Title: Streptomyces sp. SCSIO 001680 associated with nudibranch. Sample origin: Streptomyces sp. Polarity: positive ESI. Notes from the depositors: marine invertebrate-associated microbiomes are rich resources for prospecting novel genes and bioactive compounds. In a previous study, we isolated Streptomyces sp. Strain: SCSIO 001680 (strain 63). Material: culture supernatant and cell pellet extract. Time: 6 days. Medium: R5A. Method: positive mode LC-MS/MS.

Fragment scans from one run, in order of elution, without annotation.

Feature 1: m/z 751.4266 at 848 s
{"peaks": [[95.133, 5], [123.149, 17], [137.123, 25], [139.138, 17], [149.155, 16], [179.155, 16], [263.193, 100], [331.208, 22], [407.216, 20], [669.359, 10]]}

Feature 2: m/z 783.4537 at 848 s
{"peaks": [[109.141, 23], [123.150, 24], [137.123, 58], [139.138, 20], [149.154, 17], [153.112, 16], [179.155, 24], [263.192, 100], [264.195, 17], [331.208, 39], [363.230, 20], [407.216, 29], [593.347, 23], [625.373, 28], [657.398, 25], [689.424, 20], [721.450, 37], [783.449, 34]]}

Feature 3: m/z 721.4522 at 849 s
{"peaks": [[99.126, 27], [123.149, 51], [125.164, 19], [135.144, 21], [137.123, 75], [139.137, 30], [149.154, 37], [151.133, 19], [179.155, 56], [263.193, 100], [331.208, 82], [363.231, 36], [395.255, 20], [593.347, 31], [625.373, 31], [657.397, 29], [689.423, 24], [721.450, 35]]}

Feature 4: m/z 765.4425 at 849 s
{"peaks": [[123.150, 14], [125.164, 7], [137.123, 62], [139.138, 15], [149.155, 19], [151.132, 7], [153.148, 7], [179.155, 20], [183.113, 8], [245.185, 8], [263.193, 100], [331.208, 21], [343.192, 8], [407.218, 11], [439.240, 12], [471.264, 8], [733.412, 7], [765.437, 22]]}

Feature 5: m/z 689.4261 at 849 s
{"peaks": [[95.133, 12], [109.141, 38], [123.149, 47], [135.144, 23], [137.123, 54], [139.137, 25], [145.161, 13], [149.155, 53], [159.171, 12], [179.155, 70], [193.166, 13], [263.193, 100], [331.210, 88], [363.230, 25], [395.253, 12], [593.348, 24], [607.361, 11], [625.374, 26]]}

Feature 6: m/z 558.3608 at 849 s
{"peaks": [[119.157, 3], [133.166, 3], [156.137, 20], [172.127, 11], [182.143, 4], [194.141, 7], [196.156, 13], [208.155, 4], [210.167, 12], [212.147, 27], [226.158, 9], [252.170, 2], [322.200, 4], [508.321, 4], [558.359, 100]]}

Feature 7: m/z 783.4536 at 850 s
{"peaks": [[109.141, 23], [123.150, 25], [137.123, 60], [139.138, 21], [149.155, 19], [153.112, 18], [179.155, 25], [263.192, 100], [264.196, 17], [331.208, 39], [363.231, 20], [407.216, 29], [593.348, 22], [625.374, 26], [657.399, 22], [689.425, 18], [721.450, 33], [783.450, 32]]}

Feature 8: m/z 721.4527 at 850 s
{"peaks": [[99.126, 22], [123.150, 54], [125.164, 20], [135.145, 26], [137.123, 80], [139.137, 32], [149.155, 42], [151.133, 19], [179.155, 60], [193.166, 19], [263.192, 100], [331.208, 78], [363.231, 33], [593.348, 28], [625.373, 29], [657.399, 28], [689.422, 24], [721.449, 34]]}

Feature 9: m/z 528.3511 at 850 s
{"peaks": [[119.157, 4], [131.151, 4], [144.141, 9], [157.156, 3], [172.126, 100], [186.137, 17], [200.150, 4], [212.147, 5], [214.161, 5], [226.159, 7], [240.172, 4], [252.169, 6], [278.179, 4], [280.195, 4], [304.191, 3], [492.331, 5], [510.340, 14], [528.350, 19]]}

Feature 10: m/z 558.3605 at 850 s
{"peaks": [[119.156, 4], [133.166, 3], [145.161, 3], [156.136, 19], [172.126, 12], [174.141, 10], [182.145, 6], [194.141, 5], [196.155, 14], [208.152, 5], [210.167, 13], [212.147, 32], [226.159, 12], [322.201, 5], [558.359, 100]]}

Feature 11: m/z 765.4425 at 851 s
{"peaks": [[123.150, 18], [125.165, 9], [133.166, 8], [137.123, 59], [139.137, 14], [149.155, 17], [159.172, 5], [179.154, 23], [183.112, 8], [193.166, 7], [225.112, 7], [245.186, 9], [263.192, 100], [331.209, 22], [375.194, 10], [471.266, 12], [669.362, 6], [765.438, 18]]}

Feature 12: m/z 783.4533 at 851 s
{"peaks": [[109.141, 23], [123.150, 25], [137.123, 61], [139.138, 20], [149.154, 18], [153.112, 17], [179.155, 26], [263.192, 100], [264.196, 16], [331.208, 39], [363.230, 21], [407.216, 27], [593.348, 19], [625.372, 23], [657.398, 20], [689.424, 16], [721.450, 29], [783.449, 28]]}

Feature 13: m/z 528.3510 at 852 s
{"peaks": [[131.151, 4], [133.166, 3], [144.141, 9], [172.126, 100], [173.129, 12], [186.138, 17], [200.149, 5], [212.146, 5], [214.161, 5], [226.158, 8], [240.171, 4], [252.169, 6], [278.180, 4], [280.195, 4], [322.199, 3], [492.330, 6], [510.340, 14], [528.349, 17]]}

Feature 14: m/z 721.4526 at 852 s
{"peaks": [[99.126, 23], [123.149, 51], [125.164, 21], [135.144, 24], [137.123, 69], [139.137, 29], [149.154, 47], [175.161, 19], [179.154, 52], [193.166, 18], [263.192, 100], [331.208, 76], [363.231, 37], [593.346, 27], [625.372, 28], [657.397, 29], [689.422, 24], [721.448, 36]]}

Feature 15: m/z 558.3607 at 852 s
{"peaks": [[119.157, 7], [156.136, 20], [172.125, 13], [196.156, 21], [212.146, 37], [558.358, 100]]}

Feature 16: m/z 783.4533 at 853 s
{"peaks": [[99.125, 16], [109.141, 24], [123.149, 27], [137.123, 64], [139.138, 22], [149.154, 19], [153.111, 18], [179.155, 27], [263.192, 100], [264.195, 16], [331.208, 39], [363.230, 20], [407.216, 26], [593.346, 18], [625.373, 20], [657.398, 18], [721.449, 27], [783.448, 27]]}

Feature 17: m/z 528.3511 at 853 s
{"peaks": [[119.157, 4], [133.166, 3], [144.141, 10], [157.156, 3], [172.126, 100], [186.137, 18], [200.149, 4], [212.146, 5], [214.161, 5], [226.158, 8], [240.171, 4], [252.169, 6], [278.179, 4], [280.195, 4], [322.198, 3], [492.330, 5], [510.340, 13], [528.349, 18]]}

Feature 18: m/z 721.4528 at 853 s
{"peaks": [[99.125, 28], [123.150, 58], [125.164, 24], [135.144, 26], [137.123, 74], [139.137, 31], [149.154, 47], [179.155, 56], [193.166, 21], [263.192, 100], [331.208, 78], [363.230, 35], [593.346, 26], [625.371, 30], [629.403, 27], [657.396, 30], [689.420, 23], [721.448, 36]]}

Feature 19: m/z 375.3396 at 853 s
{"peaks": [[119.157, 48], [135.181, 71], [147.176, 49], [149.191, 59], [161.186, 42], [175.198, 27], [189.209, 21], [203.221, 29], [217.233, 22], [231.245, 12], [247.237, 5], [271.269, 14], [289.276, 18], [357.329, 60], [375.338, 100]]}

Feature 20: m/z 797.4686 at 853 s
{"peaks": [[99.125, 18], [109.141, 23], [123.149, 21], [125.164, 23], [137.122, 61], [139.137, 24], [149.155, 17], [151.133, 19], [153.111, 23], [179.155, 23], [263.192, 19], [277.205, 100], [331.208, 32], [363.230, 17], [407.217, 28], [703.438, 16], [735.462, 29], [797.463, 34]]}

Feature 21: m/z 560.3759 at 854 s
{"peaks": [[119.156, 13], [130.131, 21], [132.146, 20], [134.124, 33], [143.146, 7], [145.161, 12], [148.134, 4], [158.115, 10], [159.171, 6], [162.145, 19], [171.167, 5], [173.182, 4], [183.163, 4], [185.178, 6], [190.131, 6], [199.190, 4], [542.364, 5], [560.374, 100]]}

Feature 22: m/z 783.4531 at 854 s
{"peaks": [[99.125, 16], [109.141, 23], [123.150, 25], [137.123, 61], [139.137, 21], [149.154, 18], [153.112, 17], [179.155, 26], [263.192, 100], [264.196, 17], [331.208, 37], [363.230, 19], [407.216, 26], [593.347, 17], [625.372, 20], [657.398, 18], [721.448, 27], [783.449, 25]]}

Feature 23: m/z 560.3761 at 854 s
{"peaks": [[119.156, 11], [130.131, 18], [132.146, 17], [134.124, 28], [143.146, 6], [145.161, 9], [146.157, 4], [148.134, 4], [158.115, 9], [159.171, 5], [162.145, 16], [171.167, 4], [185.178, 5], [190.131, 5], [199.190, 4], [510.340, 4], [542.365, 5], [560.374, 100]]}

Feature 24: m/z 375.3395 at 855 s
{"peaks": [[119.156, 44], [133.166, 46], [135.181, 79], [147.176, 55], [149.191, 65], [159.172, 18], [161.187, 38], [163.202, 37], [175.197, 27], [177.213, 30], [189.209, 32], [201.205, 17], [203.221, 28], [217.233, 33], [271.269, 17], [289.276, 19], [357.330, 79], [375.339, 100]]}

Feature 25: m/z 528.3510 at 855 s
{"peaks": [[119.156, 4], [133.166, 4], [144.142, 10], [145.162, 4], [157.155, 5], [159.172, 2], [172.126, 100], [174.140, 4], [186.137, 16], [196.157, 4], [200.150, 5], [212.146, 9], [226.158, 10], [252.168, 7], [278.180, 4], [304.191, 3], [510.339, 15], [528.348, 31]]}

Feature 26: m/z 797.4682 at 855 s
{"peaks": [[99.125, 19], [109.141, 28], [123.150, 28], [125.164, 26], [137.123, 68], [139.137, 21], [151.133, 18], [153.112, 23], [161.187, 16], [163.128, 20], [179.155, 26], [277.206, 100], [331.209, 39], [363.230, 23], [407.217, 33], [639.388, 17], [735.465, 30], [797.465, 39]]}

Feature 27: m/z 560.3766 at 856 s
{"peaks": [[119.157, 9], [130.131, 17], [131.151, 7], [132.146, 14], [134.124, 24], [143.146, 6], [145.161, 8], [148.135, 3], [158.115, 8], [159.172, 4], [162.145, 16], [170.149, 4], [171.167, 4], [185.179, 4], [190.131, 5], [510.340, 4], [542.365, 5], [560.376, 100]]}

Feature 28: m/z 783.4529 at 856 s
{"peaks": [[99.126, 15], [109.141, 22], [123.150, 26], [137.123, 61], [139.137, 20], [149.154, 18], [151.133, 15], [153.112, 17], [179.155, 26], [263.193, 100], [331.208, 39], [363.231, 20], [407.217, 28], [593.347, 17], [625.373, 20], [657.399, 19], [721.450, 28], [783.449, 28]]}

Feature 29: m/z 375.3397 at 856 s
{"peaks": [[119.157, 40], [133.166, 45], [135.181, 76], [145.161, 19], [147.176, 50], [149.191, 58], [153.185, 16], [161.186, 31], [163.201, 36], [175.198, 25], [177.213, 30], [189.209, 24], [203.221, 21], [215.218, 17], [217.233, 36], [289.277, 16], [357.330, 79], [375.339, 100]]}

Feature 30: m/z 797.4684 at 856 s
{"peaks": [[99.126, 20], [109.141, 24], [123.150, 26], [125.164, 25], [137.123, 64], [139.138, 21], [149.155, 16], [151.133, 18], [153.112, 23], [161.187, 16], [163.129, 19], [179.155, 24], [277.206, 100], [331.208, 37], [363.231, 25], [407.216, 32], [735.465, 28], [797.465, 33]]}

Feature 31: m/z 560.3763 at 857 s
{"peaks": [[119.156, 14], [130.131, 23], [132.146, 20], [134.124, 34], [143.146, 8], [145.161, 11], [147.176, 5], [158.115, 11], [159.172, 6], [162.145, 21], [170.148, 5], [171.167, 5], [173.182, 5], [185.179, 6], [190.132, 6], [199.191, 5], [542.365, 6], [560.374, 100]]}

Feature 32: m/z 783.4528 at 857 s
{"peaks": [[99.126, 15], [109.141, 23], [123.150, 25], [137.123, 61], [139.138, 21], [149.154, 18], [151.133, 15], [153.112, 17], [179.155, 26], [263.192, 100], [331.208, 37], [363.231, 19], [407.216, 24], [593.348, 17], [625.373, 18], [657.398, 17], [721.451, 27], [783.449, 27]]}

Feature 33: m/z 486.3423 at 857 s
{"peaks": [[119.156, 6], [130.131, 100], [131.134, 9], [133.166, 7], [144.141, 7], [157.156, 4], [159.172, 4], [170.148, 4], [180.129, 4], [182.144, 4], [184.159, 8], [194.140, 4], [196.155, 6], [236.178, 4], [280.195, 5], [450.323, 10], [468.332, 25], [486.341, 22]]}

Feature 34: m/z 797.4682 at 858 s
{"peaks": [[99.125, 20], [109.141, 24], [123.149, 28], [125.164, 23], [137.123, 67], [139.138, 23], [149.155, 16], [151.133, 19], [153.111, 21], [161.187, 16], [179.155, 24], [277.206, 100], [331.208, 40], [363.231, 20], [407.217, 31], [639.388, 17], [735.464, 29], [797.463, 36]]}

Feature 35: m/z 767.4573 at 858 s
{"peaks": [[109.141, 23], [123.150, 21], [125.164, 14], [137.123, 100], [139.138, 13], [149.154, 37], [153.112, 48], [225.112, 17], [263.193, 22], [265.207, 21], [303.217, 30], [609.378, 26], [641.405, 14], [673.428, 34], [705.456, 13], [717.418, 15], [735.428, 21], [767.453, 12]]}

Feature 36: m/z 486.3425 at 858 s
{"peaks": [[119.156, 7], [130.131, 100], [131.134, 10], [133.166, 6], [145.161, 7], [157.156, 4], [159.171, 4], [170.148, 5], [180.129, 4], [182.144, 4], [184.159, 9], [194.140, 4], [196.155, 6], [236.177, 5], [280.195, 5], [450.322, 11], [468.332, 26], [486.341, 24]]}

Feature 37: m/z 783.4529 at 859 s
{"peaks": [[109.141, 21], [123.150, 24], [137.123, 59], [139.137, 21], [149.154, 19], [151.133, 15], [153.112, 18], [179.155, 24], [263.192, 100], [331.208, 36], [363.231, 19], [407.217, 26], [593.347, 15], [625.373, 19], [657.399, 15], [689.423, 14], [721.449, 26], [783.448, 28]]}

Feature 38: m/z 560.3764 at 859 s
{"peaks": [[117.141, 4], [119.156, 17], [130.131, 28], [132.146, 23], [134.124, 40], [143.146, 7], [145.160, 12], [147.176, 6], [158.115, 12], [159.171, 8], [162.145, 23], [169.152, 6], [185.179, 5], [190.131, 7], [196.158, 4], [199.189, 5], [510.337, 4], [560.374, 100]]}

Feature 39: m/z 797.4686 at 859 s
{"peaks": [[109.141, 30], [123.150, 26], [125.164, 17], [137.123, 69], [139.137, 25], [149.154, 15], [151.133, 21], [153.111, 19], [179.155, 26], [263.192, 25], [277.205, 100], [331.209, 36], [363.231, 19], [407.217, 26], [639.389, 19], [671.413, 16], [735.463, 27], [797.463, 30]]}

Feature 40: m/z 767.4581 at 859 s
{"peaks": [[109.141, 21], [123.149, 25], [137.123, 100], [139.137, 12], [149.154, 38], [153.111, 38], [225.111, 18], [263.193, 26], [265.207, 22], [303.217, 23], [317.231, 20], [509.461, 16], [609.378, 26], [641.406, 17], [673.428, 37], [717.415, 18], [735.426, 26], [767.453, 15]]}

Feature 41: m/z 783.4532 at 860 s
{"peaks": [[99.126, 16], [109.141, 25], [123.150, 26], [125.164, 15], [137.123, 64], [139.137, 21], [149.155, 19], [151.133, 14], [153.111, 18], [179.155, 29], [263.192, 100], [331.208, 36], [363.231, 17], [407.216, 22], [625.372, 18], [657.398, 15], [721.449, 25], [783.448, 25]]}

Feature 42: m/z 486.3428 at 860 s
{"peaks": [[119.156, 6], [130.131, 100], [144.142, 6], [147.176, 3], [157.156, 4], [170.147, 4], [180.130, 4], [182.143, 5], [184.159, 7], [194.140, 4], [196.156, 5], [236.177, 5], [243.263, 3], [250.189, 3], [280.195, 4], [450.322, 7], [468.332, 19], [486.340, 17]]}

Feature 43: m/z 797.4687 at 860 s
{"peaks": [[99.125, 17], [109.141, 32], [123.149, 28], [137.123, 86], [139.137, 32], [151.133, 25], [153.112, 20], [179.155, 30], [263.193, 42], [277.205, 100], [331.209, 39], [407.216, 24], [607.361, 18], [639.387, 21], [671.413, 20], [703.438, 18], [735.464, 34], [797.465, 36]]}

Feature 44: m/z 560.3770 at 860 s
{"peaks": [[119.156, 17], [130.131, 29], [132.146, 20], [134.125, 30], [145.161, 15], [148.135, 7], [158.115, 11], [162.145, 22], [184.160, 5], [190.131, 9], [560.374, 100]]}

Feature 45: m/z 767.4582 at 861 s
{"peaks": [[109.141, 25], [123.149, 32], [125.164, 19], [135.144, 19], [137.123, 100], [139.138, 15], [149.155, 47], [153.112, 33], [263.193, 28], [265.208, 21], [317.232, 46], [429.306, 17], [509.462, 23], [609.375, 29], [673.428, 50], [717.421, 19], [735.430, 31], [767.452, 16]]}

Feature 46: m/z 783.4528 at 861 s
{"peaks": [[99.125, 18], [109.141, 25], [123.150, 28], [125.165, 15], [137.123, 66], [139.138, 23], [149.154, 19], [151.133, 15], [153.111, 20], [179.155, 28], [263.192, 100], [331.208, 36], [363.230, 17], [407.217, 24], [593.348, 14], [625.374, 17], [721.449, 25], [783.449, 25]]}

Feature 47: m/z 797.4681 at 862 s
{"peaks": [[109.141, 38], [123.150, 28], [125.164, 23], [137.123, 96], [139.137, 37], [149.155, 24], [151.133, 27], [179.155, 30], [193.167, 23], [263.193, 62], [277.205, 100], [331.209, 37], [345.223, 25], [407.216, 25], [537.490, 39], [639.387, 29], [735.464, 39], [797.463, 37]]}

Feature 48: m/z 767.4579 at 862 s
{"peaks": [[109.141, 20], [123.150, 33], [125.164, 19], [137.123, 100], [139.138, 15], [149.155, 48], [153.111, 34], [201.170, 17], [263.192, 21], [265.208, 21], [299.223, 15], [317.232, 50], [429.310, 17], [509.460, 16], [609.378, 26], [673.430, 44], [717.418, 18], [735.429, 29]]}

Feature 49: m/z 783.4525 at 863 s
{"peaks": [[99.126, 15], [109.141, 24], [123.150, 26], [125.164, 16], [137.123, 65], [139.138, 22], [149.155, 20], [151.133, 16], [153.112, 18], [179.155, 27], [263.192, 100], [331.208, 37], [363.230, 18], [407.217, 23], [593.348, 15], [625.373, 17], [721.450, 26], [783.448, 26]]}

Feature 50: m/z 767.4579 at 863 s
{"peaks": [[123.150, 34], [125.165, 18], [135.145, 16], [137.123, 100], [149.154, 52], [153.112, 32], [193.167, 16], [263.192, 19], [265.208, 24], [299.223, 17], [317.231, 57], [429.309, 17], [609.379, 29], [641.403, 18], [673.429, 45], [717.417, 22], [735.430, 32], [767.457, 17]]}

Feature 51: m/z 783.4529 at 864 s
{"peaks": [[99.126, 19], [109.141, 27], [123.150, 27], [125.165, 17], [137.123, 71], [139.138, 25], [149.155, 22], [151.134, 16], [153.112, 20], [179.155, 27], [263.193, 100], [331.209, 37], [363.230, 18], [407.216, 24], [625.372, 17], [657.400, 16], [721.449, 25], [783.450, 27]]}

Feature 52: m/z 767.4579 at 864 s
{"peaks": [[123.149, 28], [125.164, 21], [135.144, 16], [137.123, 100], [149.155, 51], [153.112, 34], [189.137, 15], [193.167, 15], [225.112, 15], [265.208, 22], [299.224, 18], [317.231, 62], [429.308, 19], [609.378, 26], [641.404, 16], [673.430, 43], [717.419, 20], [735.429, 32]]}

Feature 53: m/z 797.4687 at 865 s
{"peaks": [[123.149, 23], [137.123, 76], [139.138, 30], [149.154, 28], [151.133, 28], [153.111, 21], [193.166, 30], [263.193, 100], [277.206, 34], [345.222, 31], [421.231, 21], [535.474, 19], [537.491, 58], [639.389, 22], [671.414, 19], [703.440, 18], [735.465, 41], [797.464, 38]]}

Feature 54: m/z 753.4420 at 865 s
{"peaks": [[99.126, 20], [123.149, 37], [125.164, 24], [135.145, 15], [137.123, 19], [139.138, 24], [141.152, 18], [149.154, 27], [179.155, 18], [193.166, 24], [245.185, 17], [263.193, 100], [333.224, 59], [595.362, 17], [627.388, 36], [659.414, 19], [691.440, 32], [753.438, 38]]}

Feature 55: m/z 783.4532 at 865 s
{"peaks": [[99.125, 18], [109.141, 27], [123.150, 28], [125.164, 17], [137.123, 73], [139.138, 22], [149.154, 21], [151.133, 16], [153.111, 20], [179.155, 27], [263.192, 100], [331.208, 35], [363.231, 16], [407.217, 23], [593.347, 15], [625.373, 16], [721.449, 27], [783.450, 29]]}

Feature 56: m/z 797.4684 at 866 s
{"peaks": [[123.149, 23], [137.123, 70], [139.137, 30], [149.154, 33], [151.133, 28], [153.112, 24], [193.166, 31], [263.193, 100], [277.205, 25], [345.222, 36], [377.245, 18], [421.231, 22], [537.489, 55], [639.388, 22], [671.412, 20], [703.436, 18], [735.464, 36], [797.466, 37]]}

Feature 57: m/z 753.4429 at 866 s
{"peaks": [[99.125, 19], [123.150, 38], [125.164, 22], [137.122, 21], [141.152, 23], [149.155, 31], [163.165, 14], [179.154, 21], [193.167, 27], [219.175, 15], [245.185, 17], [263.192, 100], [333.224, 53], [595.363, 16], [627.388, 33], [659.412, 22], [691.439, 28], [753.438, 35]]}

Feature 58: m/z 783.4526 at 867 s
{"peaks": [[99.126, 20], [109.141, 26], [123.149, 27], [125.164, 15], [137.123, 66], [139.138, 22], [149.154, 20], [151.133, 17], [153.111, 20], [179.155, 28], [263.192, 100], [331.209, 34], [363.231, 16], [407.217, 22], [625.373, 15], [657.399, 14], [721.450, 24], [783.449, 24]]}

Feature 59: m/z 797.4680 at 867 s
{"peaks": [[113.134, 19], [123.149, 19], [137.123, 70], [139.138, 24], [149.154, 30], [151.133, 23], [153.112, 22], [193.166, 29], [263.192, 100], [345.222, 36], [377.245, 18], [421.231, 23], [537.490, 44], [639.387, 15], [671.414, 17], [703.439, 15], [735.463, 32], [797.462, 34]]}

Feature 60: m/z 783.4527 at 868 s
{"peaks": [[99.126, 22], [109.141, 29], [123.150, 29], [125.165, 19], [137.123, 73], [139.138, 25], [149.155, 21], [151.133, 19], [153.112, 21], [179.155, 30], [263.193, 100], [331.209, 38], [363.230, 16], [407.216, 23], [625.373, 17], [657.398, 15], [721.449, 25], [783.449, 27]]}

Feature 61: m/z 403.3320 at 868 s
{"peaks": [[99.125, 34], [119.156, 15], [125.164, 26], [133.166, 14], [135.181, 23], [137.160, 6], [141.152, 12], [145.162, 10], [147.175, 15], [149.191, 16], [161.186, 8], [163.201, 7], [175.197, 6], [187.194, 7], [313.272, 16], [331.281, 15], [385.323, 7], [403.331, 100]]}

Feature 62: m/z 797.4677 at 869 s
{"peaks": [[123.149, 22], [137.123, 66], [139.137, 23], [149.154, 26], [151.133, 25], [153.111, 21], [193.166, 32], [263.192, 100], [333.224, 16], [345.223, 38], [377.246, 19], [421.231, 25], [537.490, 38], [639.388, 17], [671.412, 18], [703.439, 18], [735.464, 34], [797.464, 37]]}

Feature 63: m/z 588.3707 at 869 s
{"peaks": [[156.137, 12], [168.132, 4], [173.134, 5], [182.144, 4], [186.137, 1], [196.155, 21], [210.168, 13], [212.147, 24], [226.158, 6], [280.207, 4], [496.327, 3], [524.319, 16], [556.343, 9], [588.368, 100]]}

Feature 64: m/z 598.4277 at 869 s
{"peaks": [[133.167, 6], [145.161, 9], [156.137, 28], [172.126, 13], [174.141, 15], [182.145, 6], [194.141, 6], [196.156, 24], [208.152, 5], [210.167, 16], [212.147, 26], [226.158, 12], [580.416, 35], [598.425, 100]]}

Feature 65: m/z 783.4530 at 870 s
{"peaks": [[99.126, 16], [109.141, 24], [123.150, 28], [125.164, 16], [137.123, 65], [139.137, 24], [149.154, 19], [151.133, 17], [153.111, 19], [179.155, 28], [263.192, 100], [331.209, 35], [363.231, 16], [407.217, 22], [625.374, 14], [657.397, 15], [721.448, 24], [783.449, 26]]}

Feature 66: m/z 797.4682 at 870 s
{"peaks": [[123.150, 17], [137.123, 60], [139.137, 21], [149.155, 26], [151.133, 20], [153.111, 18], [193.166, 28], [263.192, 100], [345.222, 38], [377.245, 21], [421.231, 27], [537.489, 24], [607.362, 16], [639.387, 19], [671.413, 18], [703.439, 16], [735.465, 36], [797.464, 34]]}

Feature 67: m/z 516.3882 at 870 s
{"peaks": [[135.180, 4], [156.136, 17], [168.132, 2], [172.126, 26], [182.144, 7], [194.140, 6], [196.156, 21], [210.167, 15], [212.146, 45], [226.159, 12], [228.173, 4], [294.209, 4], [320.220, 3], [362.262, 8], [364.277, 4], [498.377, 36], [516.386, 100]]}

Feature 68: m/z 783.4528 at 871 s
{"peaks": [[99.125, 17], [109.141, 25], [123.149, 25], [125.164, 14], [137.123, 65], [139.137, 21], [149.154, 18], [153.111, 18], [179.155, 25], [263.192, 100], [331.208, 36], [363.230, 17], [407.216, 24], [593.348, 14], [625.372, 19], [657.398, 17], [721.449, 25], [783.448, 27]]}

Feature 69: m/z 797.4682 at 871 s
{"peaks": [[109.141, 25], [123.149, 16], [137.122, 61], [139.138, 21], [149.154, 29], [151.133, 20], [153.111, 19], [193.166, 26], [263.192, 100], [345.222, 37], [377.244, 20], [421.231, 30], [607.363, 19], [639.388, 22], [671.412, 18], [703.439, 17], [735.464, 32], [797.464, 34]]}

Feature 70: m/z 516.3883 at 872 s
{"peaks": [[156.136, 18], [172.125, 30], [182.143, 8], [196.155, 29], [208.152, 4], [210.167, 17], [212.146, 66], [226.158, 15], [362.264, 8], [498.377, 62], [516.386, 100]]}

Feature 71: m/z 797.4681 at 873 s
{"peaks": [[109.141, 26], [113.134, 17], [137.123, 62], [139.137, 23], [149.154, 28], [151.133, 19], [153.111, 19], [193.166, 27], [263.192, 100], [264.195, 17], [345.221, 38], [377.244, 21], [421.230, 28], [607.362, 19], [639.387, 22], [671.413, 20], [735.464, 31], [797.464, 30]]}

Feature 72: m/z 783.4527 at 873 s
{"peaks": [[99.125, 15], [109.141, 22], [123.149, 24], [137.122, 60], [139.137, 21], [149.154, 18], [153.111, 19], [179.154, 26], [263.192, 100], [331.208, 37], [363.230, 20], [407.216, 25], [593.347, 18], [625.372, 20], [657.397, 18], [689.423, 15], [721.448, 29], [783.448, 29]]}

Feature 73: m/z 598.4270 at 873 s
{"peaks": [[119.157, 6], [156.137, 21], [172.126, 11], [183.151, 5], [196.155, 17], [212.146, 24], [322.197, 12], [580.415, 100]]}

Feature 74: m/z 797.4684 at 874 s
{"peaks": [[113.134, 18], [137.123, 60], [139.138, 23], [149.155, 27], [151.133, 21], [153.112, 19], [193.167, 30], [263.192, 100], [319.210, 16], [345.222, 37], [377.245, 21], [421.231, 29], [607.362, 19], [639.388, 22], [671.414, 21], [703.439, 19], [735.465, 32], [797.465, 30]]}
